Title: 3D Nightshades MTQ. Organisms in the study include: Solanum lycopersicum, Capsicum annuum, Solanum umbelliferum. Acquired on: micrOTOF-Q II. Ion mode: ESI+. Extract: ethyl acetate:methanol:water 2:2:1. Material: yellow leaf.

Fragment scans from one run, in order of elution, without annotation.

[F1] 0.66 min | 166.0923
120.081/100, 103.054/43, 91.054/14, 121.085/13, 104.056/9, 102.043/9, 107.046/5

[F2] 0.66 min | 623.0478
540.005/100, 558.016/32, 477.988/31, 393.970/27, 475.991/24, 455.988/17, 331.954/17, 289.945/14, 415.972/14, 351.961/13, 541.006/12, 413.979/12, 287.950/9, 245.939/8, 457.982/8, 274.936/7, 269.943/7, 291.939/7, 311.949/7, 246.926/6, 292.927/6, 290.932/6, 329.961/6, 247.935/6, 206.973/6, 395.969/6, 373.968/5, 478.988/5, 243.942/5, 353.960/5, 254.928/5, 349.969/5, 309.957/5, 248.927/5, 288.933/5, 411.979/4

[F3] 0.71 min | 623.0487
540.005/100, 558.016/32, 477.990/31, 393.970/26, 475.992/19, 455.988/17, 331.957/17, 415.973/16, 413.976/13, 351.962/13, 541.008/11, 289.944/11, 269.939/9, 247.934/8, 274.933/8, 329.958/7, 291.942/7, 287.949/7, 309.952/7, 333.950/6, 290.929/6, 125.992/6, 353.959/6, 245.937/6, 267.944/5, 352.944/5, 559.018/5, 411.977/5, 457.983/5, 227.930/5, 478.988/5, 311.952/5, 288.937/5, 186.963/5, 204.970/5, 246.921/4

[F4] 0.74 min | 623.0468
540.004/100, 477.989/35, 558.014/28, 393.969/22, 455.986/20, 475.990/19, 331.956/14, 415.971/14, 289.944/13, 413.977/12, 351.960/12, 541.007/10, 290.929/10, 269.942/9, 287.949/8, 353.951/8, 247.934/7, 274.934/7, 245.935/6, 267.944/6, 204.975/6, 333.951/6, 329.957/5, 291.942/5, 395.966/4, 373.970/4, 248.986/4, 125.993/4, 309.953/4, 285.959/4, 332.941/4, 352.945/4, 212.916/3, 311.950/3, 559.019/3, 292.926/3

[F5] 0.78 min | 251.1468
163.040/100, 135.044/49, 145.028/34, 117.034/25, 89.039/9, 164.043/8, 107.050/3, 150.074/2, 174.037/2, 234.136/2, 146.032/2, 233.069/2, 136.049/2

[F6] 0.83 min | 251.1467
163.038/100, 135.043/86, 117.034/30, 145.031/23, 107.048/12, 164.038/10, 122.042/6, 110.070/6, 136.049/6, 139.024/6, 234.117/5, 98.020/5, 238.117/5, 146.033/5, 118.040/5, 89.040/5, 125.076/4

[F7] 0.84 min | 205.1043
118.066/100, 146.061/70, 143.070/46, 132.081/46, 144.081/27, 130.064/19, 142.067/16, 91.055/15, 159.095/13, 170.062/10, 117.062/10, 145.079/9, 115.051/9, 160.085/9, 105.072/8, 119.069/8, 131.066/7, 147.071/6, 98.973/6, 189.058/6, 188.070/5

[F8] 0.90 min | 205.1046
118.066/100, 146.061/53, 144.079/36, 143.074/30, 115.055/29, 119.069/29, 130.065/22, 142.068/19, 117.063/15, 132.078/12, 188.078/11, 145.087/10, 170.061/8, 147.061/8, 159.100/7, 178.054/7, 128.053/7, 137.077/6, 155.058/6, 161.056/5

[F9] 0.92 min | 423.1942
261.130/100, 421.169/27, 211.121/18, 93.073/16, 277.091/15, 187.115/14

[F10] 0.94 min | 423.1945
261.131/100, 421.156/15, 331.216/14, 140.033/12, 233.092/10, 262.153/10, 164.048/9, 295.212/7

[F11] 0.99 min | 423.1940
261.131/100, 421.165/56, 262.130/42, 295.191/34, 331.215/16

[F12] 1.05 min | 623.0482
540.004/100, 558.018/35, 477.988/31, 393.970/21, 475.993/17, 455.988/15, 331.955/14, 415.971/14, 351.958/14, 541.003/14, 289.946/11, 413.975/11, 290.933/7, 245.939/7, 291.940/7, 269.938/7, 309.957/6, 395.966/6, 287.946/6, 274.934/5, 267.943/5, 125.993/5, 391.971/5, 329.962/5, 352.944/5, 248.920/5, 353.956/5, 333.951/5, 373.966/4, 457.986/4, 247.937/4, 246.920/4, 311.948/4, 243.944/4, 371.972/3, 559.006/3

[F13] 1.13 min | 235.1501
147.044/100, 119.050/85, 148.050/14, 91.056/11, 120.058/10, 129.005/5, 233.133/4

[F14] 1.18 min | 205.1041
118.066/100, 146.060/66, 144.080/43, 143.072/41, 142.065/33, 115.054/28, 132.079/22, 117.061/18, 130.067/16, 119.069/13, 159.092/10, 178.050/9, 170.059/8, 155.058/7, 147.058/6, 145.084/6, 116.058/5, 105.070/5, 179.051/4, 160.098/4, 188.068/4, 91.053/4, 121.065/3, 103.065/3, 160.045/3, 133.084/3, 129.047/3, 128.048/2, 131.079/2

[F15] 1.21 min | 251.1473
163.039/100, 135.044/51, 117.034/28, 145.027/16, 89.037/9, 164.044/8, 111.055/6, 136.076/5, 146.031/4

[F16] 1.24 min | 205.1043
118.066/100, 146.060/40, 143.072/31, 144.080/25, 132.081/22, 115.055/17, 117.064/14, 142.066/13, 130.067/11, 119.068/10, 147.065/8, 170.063/7, 159.091/5, 133.082/4, 145.081/4, 188.074/4, 116.063/3, 155.062/3, 176.046/3, 160.073/2, 128.052/2

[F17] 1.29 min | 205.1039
118.066/100, 146.060/50, 143.073/49, 144.081/30, 142.066/23, 132.081/23, 130.065/20, 115.055/17, 159.093/16, 117.061/14, 170.062/12, 119.070/10, 147.064/6, 145.083/5, 91.053/5, 116.055/5, 188.072/4, 133.082/4, 155.057/4, 128.052/3, 103.051/3, 171.062/2, 160.077/2

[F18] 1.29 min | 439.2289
147.045/100, 277.167/74, 260.141/25, 114.104/14, 218.120/11, 278.171/10, 437.230/8, 148.049/8, 319.180/8, 217.132/7, 403.195/7, 261.139/7, 235.143/6, 302.153/5, 343.181/4, 131.129/4, 301.165/4, 349.190/4, 119.050/4, 219.124/4, 257.161/4, 344.163/4, 320.178/3, 421.216/3, 144.065/3, 404.191/3, 156.117/2

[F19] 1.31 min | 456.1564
421.110/100, 420.122/89, 229.097/58, 302.105/56, 257.093/55, 275.102/48, 271.107/44, 276.089/35, 402.111/32, 230.085/31, 317.112/29, 255.115/29, 299.099/28, 301.118/26, 318.102/25, 254.104/25, 422.118/24, 283.114/21, 331.083/19, 192.077/17, 343.149/17, 360.104/17, 335.118/16, 390.119/16, 243.106/15, 272.110/15, 269.089/15, 358.117/14, 256.102/14, 300.096/14, 290.103/14, 320.056/13, 374.118/13, 281.095/12, 403.110/11, 388.121/11

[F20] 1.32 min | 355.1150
163.040/100, 135.044/38, 160.053/27, 145.025/23, 271.103/19, 164.045/11, 111.042/9, 192.081/9, 258.109/7, 234.105/7, 137.082/6, 187.054/5, 174.053/5, 178.061/5, 290.100/5, 110.071/5, 193.088/5, 277.085/5, 146.037/4, 227.080/4, 244.095/4, 242.078/4

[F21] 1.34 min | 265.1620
145.029/100, 177.054/53, 117.035/50, 149.060/32, 146.033/14, 89.038/9, 178.058/6, 134.037/6, 150.068/4, 118.037/3, 163.040/3, 129.043/3, 120.086/2, 162.033/2

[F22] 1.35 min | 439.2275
437.229/100, 147.044/45, 277.167/41, 260.140/24, 218.117/19, 278.158/14, 319.171/10, 344.170/8, 436.187/8, 235.146/8, 261.145/7, 129.102/7, 343.178/6, 276.155/6, 241.062/5, 160.057/5, 168.067/5, 315.109/4, 377.153/4, 403.176/4

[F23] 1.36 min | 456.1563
420.122/100, 229.100/58, 257.093/53, 301.117/47, 275.103/43, 299.102/37, 421.124/36, 255.110/33, 271.104/28, 317.116/26, 348.102/21, 284.120/19, 276.098/17, 390.118/17, 300.087/17, 402.111/16, 273.101/16, 272.103/16, 314.101/15, 302.122/15, 283.104/15, 360.106/15, 453.214/14, 349.080/14, 230.084/14, 244.105/14, 215.080/14, 374.120/13, 408.117/13, 318.109/12, 356.103/12, 375.120/11, 316.123/10, 241.107/10, 333.117/10, 454.206/10

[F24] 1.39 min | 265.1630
145.028/100, 177.054/56, 117.034/47, 149.061/29, 146.032/17, 120.083/7, 111.042/6, 178.058/6, 118.041/5, 225.133/5, 150.058/4, 131.077/4, 147.052/3, 248.126/3

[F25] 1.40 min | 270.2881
160.053/100, 192.082/78, 86.011/30, 110.070/30, 95.054/22, 120.022/22, 222.149/21

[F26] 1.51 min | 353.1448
163.040/100, 145.029/26, 135.044/25, 290.104/14, 271.110/11, 350.183/9, 164.042/9, 260.096/7, 245.088/7, 89.039/6, 288.088/5, 160.049/5, 272.085/5, 243.098/4, 107.051/4, 117.034/4, 318.093/4, 137.032/4, 229.100/4, 336.106/4, 281.100/3, 317.102/3, 213.080/3, 300.090/3, 208.021/3, 287.110/3, 217.101/3, 228.069/3, 349.181/3, 183.079/3, 232.103/3, 259.093/3, 161.050/2, 231.139/2, 135.116/2, 333.142/2

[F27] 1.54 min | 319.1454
261.132/100, 262.137/11, 255.097/5, 217.107/5, 156.096/4, 317.150/4, 305.679/4, 103.056/3, 263.112/3, 155.085/3, 177.079/2, 212.089/2

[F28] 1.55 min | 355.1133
163.039/100, 290.104/34, 135.044/32, 145.028/24, 164.044/12, 245.092/10, 214.086/9, 117.035/9, 260.091/7, 287.107/7, 229.097/6, 291.105/6, 160.054/6, 271.110/5, 246.079/5, 259.091/5, 192.080/4, 253.099/4, 136.054/4, 201.097/4, 336.106/4, 186.095/4, 272.099/3, 318.095/3, 317.107/3, 242.082/3, 281.095/3, 299.100/3, 261.095/3, 243.100/2, 189.076/2, 352.189/2, 301.096/2, 288.082/2, 121.104/2, 122.059/2

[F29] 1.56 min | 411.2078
409.183/100, 136.062/14, 162.036/7, 281.098/5, 203.051/4, 279.043/3, 408.200/3, 214.129/3, 289.120/3, 257.097/3, 138.064/2, 309.155/2, 350.181/2

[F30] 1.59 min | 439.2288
437.233/100, 147.044/84, 277.167/79, 260.140/38, 218.119/17, 319.181/13, 278.173/12, 217.135/12, 403.195/11, 301.164/9, 148.049/9, 114.101/7, 235.142/7, 261.133/6, 302.155/6, 344.163/6, 320.181/5, 219.126/5, 343.181/5, 349.188/3, 422.213/3, 303.160/2, 98.057/2, 404.195/2, 421.222/2, 156.116/2, 258.149/2
